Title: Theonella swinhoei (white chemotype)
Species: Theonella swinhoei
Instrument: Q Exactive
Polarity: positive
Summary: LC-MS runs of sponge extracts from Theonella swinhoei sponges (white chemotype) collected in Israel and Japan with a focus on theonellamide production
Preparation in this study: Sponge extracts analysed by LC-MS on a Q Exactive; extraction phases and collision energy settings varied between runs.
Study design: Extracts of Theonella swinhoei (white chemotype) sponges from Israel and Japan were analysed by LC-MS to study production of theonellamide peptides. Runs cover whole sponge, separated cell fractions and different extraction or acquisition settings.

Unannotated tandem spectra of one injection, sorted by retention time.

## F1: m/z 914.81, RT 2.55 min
226.9507; 1000 / 430.9124; 897 / 242.9252; 674 / 362.9244; 618 / 498.9014; 328 /
566.8887; 319 / 446.8877; 294 / 634.8737; 275 / 378.9003; 253 / 158.9637; 232 /
582.8599; 133 / 702.8625; 131 / 174.9377; 97 / 864.9730; 87 / 591.3268; 82 /
446.7061; 69 / 471.0163; 61 / 250.8461; 48

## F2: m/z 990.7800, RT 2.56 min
242.9249; 1000 / 378.8991; 856 / 446.8865; 670 / 362.9247; 600 / 430.9131; 564 /
226.9509; 550 / 310.9127; 216 / 498.8979; 151 / 514.8749; 143 / 566.8859; 130 /
582.8630; 115 / 634.8752; 110 / 158.9640; 103 / 294.9385; 94 / 174.9380; 90 /
770.8496; 88 / 650.8472; 88 / 702.8594; 81 / 718.8333; 80 / 244.9225; 44 /
448.8879; 39 / 447.8908; 34

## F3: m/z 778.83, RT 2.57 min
226.9508; 1000 / 430.9125; 859 / 362.9244; 691 / 242.9249; 619 / 158.9637; 273 /
446.8860; 271 / 378.9002; 213 / 498.9000; 196 / 566.8890; 196 / 174.9375; 191 /
431.9159; 72 / 294.9371; 62 / 226.9719; 57 / 582.8663; 51 / 514.8767; 48 /
634.8735; 48 / 244.9230; 45 / 310.9112; 44 / 246.8058; 36 / 304.8954; 36 /
395.2473; 35 / 227.9538; 35

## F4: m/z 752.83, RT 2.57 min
242.9247; 1000 / 226.9509; 669 / 430.9130; 461 / 362.9252; 400 / 446.8870; 363 /
378.8993; 288 / 122.9246; 259 / 258.8986; 234 / 174.9375; 211 / 106.9508; 201 /
158.9639; 155 / 498.9004; 128 / 566.8844; 108 / 310.9114; 101 / 244.9228; 57 /
514.8732; 53 / 124.9227; 50 / 260.8986; 40 / 363.9265; 40 / 394.8713; 37 /
431.9169; 37 / 274.8716; 35

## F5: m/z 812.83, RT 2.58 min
226.9508; 1000 / 430.9127; 824 / 362.9250; 696 / 242.9248; 681 / 378.9000; 267 /
158.9641; 264 / 446.8856; 240 / 498.8997; 214 / 566.8883; 195 / 174.9379; 82 /
634.8802; 66 / 431.9187; 51 / 582.8558; 47 / 244.9231; 46 / 472.6622; 38 /
227.9545; 38 / 481.9571; 37 / 544.7977; 34 / 294.9379; 34 / 166.9691; 30 /
188.2209; 28 / 122.9242; 27

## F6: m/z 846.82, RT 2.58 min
226.9509; 1000 / 430.9130; 957 / 242.9249; 684 / 362.9254; 571 / 498.8994; 416 /
566.8868; 319 / 378.8991; 311 / 446.8832; 291 / 158.9636; 271 / 174.9376; 178 /
582.8605; 143 / 634.8753; 83 / 702.8620; 81 / 294.9383; 78 / 514.8723; 73 /
310.9110; 57 / 244.9240; 34 / 326.8863; 31 / 258.8977; 31 / 171.8752; 29 /
171.8601; 27

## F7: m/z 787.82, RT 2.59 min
242.9249; 1000 / 226.9509; 423 / 378.8992; 323 / 362.9247; 168 / 446.8861; 126 /
430.9130; 119 / 310.9119; 109 / 174.9375; 97 / 244.9230; 84 / 158.9638; 52 /
243.9281; 38 / 294.9389; 34 / 380.9003; 31 / 122.9245; 27 / 258.8987; 24

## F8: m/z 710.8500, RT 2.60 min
226.9507; 1000 / 242.9246; 580 / 430.9128; 542 / 362.9247; 490 / 158.9636; 298 /
378.8981; 182 / 174.9375; 159 / 106.9504; 143 / 446.8849; 134 / 294.9373; 111 /
498.9005; 90 / 227.9547; 42 / 363.9295; 30 / 495.0483; 30 / 310.9125; 29 /
566.8892; 27 / 634.8634; 24 / 447.8986; 22 / 439.1945; 21

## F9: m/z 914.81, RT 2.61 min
226.9509; 1000 / 430.9124; 944 / 362.9251; 669 / 242.9242; 592 / 566.8860; 456 /
446.8864; 358 / 634.8748; 341 / 702.8618; 308 / 498.9005; 300 / 378.8988; 212 /
158.9635; 194 / 838.8270; 85 / 582.8603; 82 / 174.9377; 74 / 387.1357; 70 /
431.9180; 67 / 514.8763; 59 / 406.4425; 54 / 357.9862; 50 / 355.0048; 50 /
204.1796; 49 / 261.9298; 48

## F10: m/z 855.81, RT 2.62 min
242.9248; 1000 / 378.8989; 500 / 226.9509; 468 / 362.9250; 319 / 446.8867; 296 /
430.9131; 233 / 310.9118; 199 / 244.9229; 106 / 380.8976; 82 / 174.9376; 80 /
498.8989; 66 / 514.8737; 62 / 294.9387; 48 / 158.9637; 47 / 379.9034; 46 /
566.8874; 40 / 634.8750; 29 / 243.9286; 21 / 448.8869; 20

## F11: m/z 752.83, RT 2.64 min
242.9248; 1000 / 226.9508; 613 / 430.9125; 482 / 258.8987; 425 / 362.9244; 406 /
378.8987; 381 / 446.8864; 316 / 122.9246; 278 / 174.9375; 271 / 106.9505; 164 /
158.9643; 139 / 498.8990; 134 / 310.9125; 126 / 514.8734; 109 / 566.8863; 108 /
244.9235; 92 / 260.8960; 79 / 190.9111; 76 / 274.8719; 73 / 582.8682; 56 /
462.8617; 41 / 294.9386; 35

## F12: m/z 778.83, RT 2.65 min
226.9511; 1000 / 430.9123; 820 / 242.9249; 684 / 362.9251; 607 / 378.8991; 349 /
446.8874; 312 / 158.9640; 249 / 566.8872; 221 / 498.9004; 198 / 174.9378; 196 /
122.9242; 72 / 294.9387; 62 / 258.8982; 59 / 634.8795; 52 / 190.9112; 43 /
394.8763; 42 / 244.9230; 41 / 744.7296; 41 / 680.4205; 35 / 462.8542; 34 /
310.9110; 33 / 278.0885; 29

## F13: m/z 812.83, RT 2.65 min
226.9509; 1000 / 430.9130; 813 / 242.9247; 767 / 362.9245; 586 / 446.8851; 464 /
378.8986; 367 / 498.9012; 278 / 566.8887; 260 / 158.9640; 193 / 122.9246; 105 /
174.9378; 92 / 258.8990; 87 / 462.8622; 80 / 582.8598; 74 / 244.9234; 73 /
394.8738; 72 / 724.6127; 67 / 514.8721; 66 / 735.8801; 65 / 484.5518; 55 /
431.9181; 51 / 345.9033; 50

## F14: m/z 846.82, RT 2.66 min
430.9129; 1000 / 226.9508; 916 / 242.9248; 818 / 362.9253; 535 / 446.8888; 440 /
378.8989; 348 / 498.9002; 284 / 566.8869; 240 / 158.9641; 216 / 258.8992; 118 /
174.9377; 105 / 634.8779; 97 / 582.8657; 79 / 122.9248; 76 / 294.9393; 74 /
462.8636; 72 / 702.8490; 69 / 448.1509; 65 / 547.7726; 61 / 583.6882; 59 /
260.8965; 55 / 513.7054; 54

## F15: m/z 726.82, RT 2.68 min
242.9248; 1000 / 122.9245; 487 / 226.9511; 461 / 258.8987; 412 / 378.8990; 354 /
446.8864; 323 / 362.9250; 196 / 174.9375; 183 / 430.9125; 182 / 106.9512; 155 /
310.9116; 86 / 394.8750; 80 / 190.9118; 70 / 462.8616; 64 / 260.8974; 52 /
379.8996; 48 / 566.8832; 47 / 470.5311; 46 / 693.8597; 45 / 507.4439; 44 /
243.9306; 44 / 380.8946; 41

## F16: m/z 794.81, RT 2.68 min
242.9251; 1000 / 446.8861; 623 / 378.8981; 474 / 122.9242; 414 / 362.9256; 375 /
430.9132; 372 / 226.9509; 304 / 258.8982; 295 / 394.8718; 115 / 582.8635; 111 /
174.9378; 94 / 514.8763; 88 / 530.8523; 87 / 566.8849; 85 / 462.8575; 84 /
561.5694; 75 / 772.5799; 71 / 310.9121; 68 / 244.9244; 62 / 190.9119; 60 /
352.1873; 56 / 158.9630; 55

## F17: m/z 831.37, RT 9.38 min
815.4194; 1000 / 816.3983; 504 / 821.3711; 433 / 822.3596; 339 / 822.8710; 313 /
820.3557; 299 / 820.8632; 166 / 821.8733; 161 / 434.2403; 156 / 813.3665; 150 /
814.4095; 150 / 758.3823; 136 / 530.2733; 128 / 548.2820; 122 / 687.3420; 115 /
823.3706; 114 / 689.3344; 113 / 590.4731; 108 / 798.3893; 108 / 532.2490; 102 /
436.2182; 101 / 740.3654; 99

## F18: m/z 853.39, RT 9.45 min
834.4283; 1000 / 833.4257; 873 / 851.4358; 773 / 835.4152; 457 / 836.3986; 148 /
834.8773; 94 / 844.3810; 63 / 843.8832; 61 / 837.3822; 47 / 843.3769; 45 /
835.8736; 43 / 816.4120; 33 / 817.4022; 31 / 844.8815; 30 / 532.2531; 21

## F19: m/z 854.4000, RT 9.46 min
834.4283; 1000 / 852.4391; 951 / 835.4142; 909 / 836.4137; 309 / 834.8814; 177 /
837.3857; 171 / 844.3809; 142 / 835.8694; 119 / 843.8796; 105 / 843.3849; 74 /
844.8774; 73 / 845.3755; 25 / 394.2907; 22

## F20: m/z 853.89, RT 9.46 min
834.4277; 1000 / 835.4125; 518 / 836.3964; 169 / 834.8789; 146 / 833.4268; 92 /
851.4332; 84 / 843.8796; 82 / 843.3799; 76 / 837.3878; 70 / 844.8793; 55 /
844.3818; 53 / 835.8812; 38

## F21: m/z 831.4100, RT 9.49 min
815.4151; 1000 / 821.3624; 684 / 821.8651; 600 / 816.4069; 576 / 814.4046; 436 /
434.2390; 422 / 813.3569; 380 / 530.2688; 346 / 822.3649; 346 / 820.8613; 344 /
514.2395; 335 / 548.2814; 319 / 671.3141; 314 / 550.2613; 301 / 820.3620; 297 /
813.8511; 279 / 532.2535; 178 / 798.3896; 168 / 822.8694; 160 / 740.3732; 152 /
127.0975; 149 / 829.8745; 143

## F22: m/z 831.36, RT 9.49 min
815.4182; 1000 / 821.3603; 866 / 816.3977; 743 / 821.8672; 597 / 434.2395; 578 /
820.8656; 572 / 814.4182; 496 / 530.2726; 494 / 822.3677; 418 / 671.3164; 410 /
532.2522; 333 / 820.3617; 327 / 514.2417; 327 / 813.8555; 189 / 758.3900; 182 /
550.2629; 174 / 284.1699; 158 / 548.2803; 155 / 503.2600; 134 / 653.3029; 131 /
780.3670; 123 / 687.3445; 121

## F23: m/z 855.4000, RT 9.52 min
835.4163; 1000 / 853.4318; 817 / 836.4018; 620 / 837.3878; 303 / 855.4085; 303 /
835.8766; 235 / 844.3875; 144 / 844.8712; 138 / 845.3638; 104 / 845.8655; 51 /
838.3799; 51 / 839.4014; 46 / 836.8453; 31 / 669.7734; 30 / 317.3893; 22 /
285.8895; 22

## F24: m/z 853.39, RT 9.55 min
834.4283; 1000 / 833.4258; 903 / 851.4360; 757 / 835.4135; 449 / 836.3961; 173 /
834.8788; 168 / 843.8813; 120 / 844.3807; 106 / 843.3843; 88 / 837.3882; 65 /
835.8707; 63 / 844.8874; 48 / 816.4048; 33 / 817.4008; 31 / 836.8689; 27 /
845.3646; 21

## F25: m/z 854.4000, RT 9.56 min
834.4284; 1000 / 835.4139; 968 / 852.4388; 854 / 836.3987; 352 / 834.8787; 260 /
844.3820; 188 / 843.8826; 178 / 835.8721; 157 / 837.3860; 157 / 844.8803; 108 /
843.3780; 93 / 845.3815; 51 / 836.8727; 42 / 838.3954; 23

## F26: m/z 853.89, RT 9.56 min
834.4286; 1000 / 835.4083; 516 / 836.4027; 164 / 834.8779; 162 / 835.8743; 120 /
843.8835; 111 / 843.3813; 101 / 833.4271; 92 / 837.3887; 80 / 844.3741; 71 /
851.4373; 64 / 844.8838; 43 / 845.3794; 30 / 817.4097; 28 / 842.8846; 22 /
816.4227; 21

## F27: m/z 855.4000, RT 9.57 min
835.4103; 1000 / 853.4312; 781 / 836.3985; 701 / 855.4009; 367 / 837.3831; 352 /
835.8783; 220 / 844.8728; 182 / 844.3847; 142 / 836.8616; 136 / 838.3772; 123 /
839.4056; 75 / 845.3577; 44 / 834.8755; 38 / 417.1416; 29 / 834.4239; 27 /
330.4040; 26 / 326.0685; 26 / 408.9476; 23 / 282.2448; 21 / 258.7556; 20

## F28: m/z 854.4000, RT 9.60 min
834.4286; 1000 / 835.4115; 868 / 852.4390; 817 / 834.8770; 347 / 836.3981; 299 /
844.3818; 197 / 843.8837; 194 / 835.8745; 171 / 837.3883; 136 / 844.8808; 112 /
843.3854; 79 / 845.3779; 50 / 836.8767; 46 / 838.3964; 44 / 845.8843; 38 /
817.4062; 33

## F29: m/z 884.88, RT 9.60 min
801.3983; 1000 / 819.4109; 961 / 865.3932; 959 / 802.4008; 688 / 866.3929; 651 /
820.4120; 649 / 867.3917; 510 / 833.8716; 375 / 833.3665; 346 / 834.3663; 277 /
842.8813; 275 / 821.4068; 273 / 874.8693; 149 / 843.3770; 128 / 865.8614; 122 /
834.8726; 110 / 874.3817; 107 / 757.8726; 91 / 866.8625; 90 / 842.3809; 83 /
875.8994; 82 / 868.3824; 74

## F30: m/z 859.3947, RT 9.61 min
841.3856; 1000 / 842.3833; 979 / 841.8876; 971 / 850.3885; 745 / 851.3851; 575 /
850.8900; 546 / 842.8811; 312 / 851.8847; 269 / 843.3603; 214 / 852.3779; 186 /
849.3804; 170 / 849.8782; 169 / 859.3921; 133 / 819.3600; 106 / 819.8636; 103 /
833.3727; 55 / 843.8654; 37 / 832.8743; 33 / 229.1552; 24 / 833.8752; 24 /
795.3528; 24 / 820.3694; 24
